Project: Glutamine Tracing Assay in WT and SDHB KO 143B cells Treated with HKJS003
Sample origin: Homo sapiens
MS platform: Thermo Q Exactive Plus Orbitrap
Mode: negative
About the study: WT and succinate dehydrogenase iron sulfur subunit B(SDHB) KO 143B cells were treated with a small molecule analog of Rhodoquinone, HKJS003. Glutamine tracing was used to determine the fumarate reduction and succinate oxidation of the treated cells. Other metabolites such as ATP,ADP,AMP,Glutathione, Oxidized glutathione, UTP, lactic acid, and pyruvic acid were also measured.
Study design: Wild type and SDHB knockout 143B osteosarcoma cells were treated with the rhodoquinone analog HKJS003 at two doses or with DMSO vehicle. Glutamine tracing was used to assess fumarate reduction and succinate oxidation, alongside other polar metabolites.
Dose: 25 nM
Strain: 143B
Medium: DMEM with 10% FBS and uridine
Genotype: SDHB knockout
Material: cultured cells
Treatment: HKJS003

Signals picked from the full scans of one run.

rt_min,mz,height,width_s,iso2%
8.35,309.110,1.0e5,16,-
8.35,246.100,1.0e5,6,-
8.35,270.111,8.6e4,4,-
8.35,99.044,8.2e4,13,-
8.35,266.116,7.6e4,4,-
8.35,303.103,7.6e4,10,-
8.35,264.100,7.3e4,4,-
8.35,275.089,7.3e4,11,-
8.35,283.075,7.3e4,8,-
8.35,376.102,6.9e4,8,-
8.35,132.033,6.4e4,6,-
8.35,452.137,6.1e4,16,-
8.35,297.973,5.9e4,16,-
8.35,237.099,5.7e4,3,-
8.35,375.950,5.6e4,10,-
8.35,241.121,5.0e4,6,-
8.35,295.228,4.8e4,4,-
8.37,235.075,2.3e5,11,-
8.37,134.071,2.1e5,10,-
8.37,113.034,1.6e5,43,-
8.37,117.068,1.3e5,54,-
8.37,135.052,1.1e5,11,-
8.37,318.088,7.6e4,10,-
8.37,234.066,7.0e4,8,-
8.37,151.040,6.9e4,6,-
8.37,93.045,6.7e4,6,-
8.37,228.990,6.6e4,4,-
8.37,307.106,5.0e4,8,-
8.37,333.060,4.9e4,23,-
8.37,281.102,4.8e4,10,-
8.40,232.059,2.5e5,10,-
8.40,137.053,2.5e5,11,-
8.40,236.073,1.3e5,10,-
8.40,140.045,1.2e5,11,-
8.40,100.003,1.2e5,13,-
8.40,226.073,1.1e5,24,-
8.40,343.109,1.1e5,20,-
8.40,154.086,9.2e4,18,-
8.40,141.030,9.2e4,6,-
8.40,266.089,9.0e4,10,-
